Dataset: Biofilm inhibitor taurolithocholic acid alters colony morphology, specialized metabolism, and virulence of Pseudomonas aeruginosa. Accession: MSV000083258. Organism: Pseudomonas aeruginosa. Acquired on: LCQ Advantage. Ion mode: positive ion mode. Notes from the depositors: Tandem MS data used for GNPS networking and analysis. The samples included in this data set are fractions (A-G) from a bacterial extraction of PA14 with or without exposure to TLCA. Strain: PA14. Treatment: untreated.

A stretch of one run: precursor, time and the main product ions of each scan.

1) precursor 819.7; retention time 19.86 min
mz:
493.5 509.2 572.9 623.8 627.8 685.1 687.3 690.1 691.3 721.3 732.3 746.9 747.7 769.9 770.6 773.2 773.8 787.0 796.6 817.7
Rel. Int.:
35 43 17 20 22 19 12 25 17 15 35 47 13 100 6 61 76 51 84 71

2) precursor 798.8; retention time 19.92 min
mz:
610.4 641.0 661.1 670.5 696.9 710.8 718.1 725.3 738.6 743.8 762.2 762.9 766.2 774.6 784.1 798.6
Rel. Int.:
40 35 7 100 67 8 10 22 5 20 35 16 9 20 18 59

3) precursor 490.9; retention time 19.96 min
mz:
248.7 263.3 265.5 266.8 305.9 370.9 378.0 378.8 409.1 410.1 411.1 425.2 427.5 431.3 435.3 462.4 473.1 476.1 482.5 490.9
Rel. Int.:
19 4 9 36 6 6 27 100 7 16 5 6 6 5 14 4 5 4 7 7

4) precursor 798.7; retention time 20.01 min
mz:
571.7 678.2 687.3 704.0 754.2 760.3 780.8 799.1
Rel. Int.:
39 39 9 19 41 32 46 100

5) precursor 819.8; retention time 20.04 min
mz:
460.4 463.0 546.1 558.7 623.0 624.1 658.8 707.9 722.1 729.0 734.9 745.4 746.9 750.0 756.8 763.0 772.8 776.6 788.2 792.0 800.7 801.4 810.5 820.1
Rel. Int.:
21 29 34 75 40 100 68 19 64 9 30 26 47 12 27 4 34 10 35 9 38 16 47 95

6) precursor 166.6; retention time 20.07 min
mz:
119.9 120.7 133.6 134.6 140.1 148.8 150.7 152.5 166.5
Rel. Int.:
53 7 44 45 9 100 5 36 20

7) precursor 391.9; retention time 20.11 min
mz:
112.5 148.9 166.6 180.7 260.3 278.6
Rel. Int.:
6 90 41 4 48 100

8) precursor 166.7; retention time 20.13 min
mz:
106.7 119.1 119.8 133.3 134.7 147.8 148.8 151.3 152.6 166.6
Rel. Int.:
11 13 32 14 30 12 100 54 89 35

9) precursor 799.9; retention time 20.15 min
mz:
270.2 426.4 469.0 474.1 525.7 552.7 560.3 603.6 641.3 661.3 687.9 713.2 720.0 722.4 745.1 749.2 781.5 783.5 786.9 789.1 800.0
Rel. Int.:
35 39 8 14 13 88 41 9 13 22 10 100 21 15 32 15 7 56 16 73 85

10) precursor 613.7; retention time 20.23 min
mz:
354.9 357.8 370.0 376.8 388.9 389.6 391.3 418.1 422.0 484.2 491.9 510.8 511.9 523.4 551.1 568.8 575.1 581.8 594.6 596.2 597.1 598.6 606.1 607.7 610.8
Rel. Int.:
32 28 10 79 7 45 28 28 31 52 34 33 13 26 37 34 46 15 14 46 100 16 10 17 88

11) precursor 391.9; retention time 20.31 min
mz:
112.6 148.9 166.7 259.7 260.5 278.6
Rel. Int.:
5 84 46 12 26 100

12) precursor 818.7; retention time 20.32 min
mz:
298.0 428.0 455.0 497.8 502.4 596.0 639.6 644.0 651.7 653.6 663.0 706.8 710.8 734.1 736.6 743.8 747.1 755.1 762.1 768.2 771.5 774.1 779.3 787.6 800.7 801.8 817.1 818.7
Rel. Int.:
24 33 86 37 19 11 100 6 33 12 28 4 21 40 27 45 22 40 38 28 26 16 50 88 93 63 74 44
